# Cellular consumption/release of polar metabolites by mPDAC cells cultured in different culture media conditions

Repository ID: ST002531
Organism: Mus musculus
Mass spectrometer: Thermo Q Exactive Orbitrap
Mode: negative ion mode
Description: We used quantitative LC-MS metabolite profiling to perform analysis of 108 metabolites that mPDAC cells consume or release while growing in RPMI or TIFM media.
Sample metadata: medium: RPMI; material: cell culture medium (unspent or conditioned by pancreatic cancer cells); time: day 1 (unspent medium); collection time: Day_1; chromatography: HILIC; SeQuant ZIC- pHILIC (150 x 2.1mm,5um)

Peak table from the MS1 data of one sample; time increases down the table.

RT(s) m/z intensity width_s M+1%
7 194.898 1.8e4 7 -
7 164.117 1.7e4 63 -
14 93.010 3.9e4 11 -
19 638.077 2.3e4 5 -
20 76.971 1.0e5 16 -
20 668.318 2.0e4 11 -
21 553.829 1.9e4 10 -
21 107.935 1.8e4 19 -
31 638.091 2.5e4 12 -
34 94.993 2.0e4 7 -
34 335.018 1.9e4 5 -
34 146.026 1.7e4 46 -
35 228.933 4.4e4 58 -
35 162.961 2.4e4 13 -
38 104.004 1.8e4 16 -
41 312.174 1.7e4 44 -
42 159.526 3.3e4 21 -
42 420.857 2.0e4 36 -
43 553.846 1.8e4 7 -
44 115.004 4.1e4 22 -
44 204.915 1.7e4 67 -
46 523.375 1.8e4 22 -
47 141.925 3.9e4 51 -
47 638.076 1.8e4 7 -
51 116.026 1.7e4 19 -
52 110.025 1.7e4 35 -
53 76.971 1.1e5 30 -
54 259.923 1.9e4 44 -
57 104.004 2.4e4 19 -
58 115.004 3.6e4 9 -
58 94.978 3.4e4 46 -
59 76.971 1.0e5 21 -
59 865.171 1.9e4 30 -
60 335.042 1.8e4 6 -
61 159.584 1.9e4 17 -
63 380.865 2.2e4 16 -
65 553.842 1.8e4 6 -
66 638.083 2.5e4 15 -
68 159.525 3.1e4 18 -
68 94.985 2.9e4 13 -
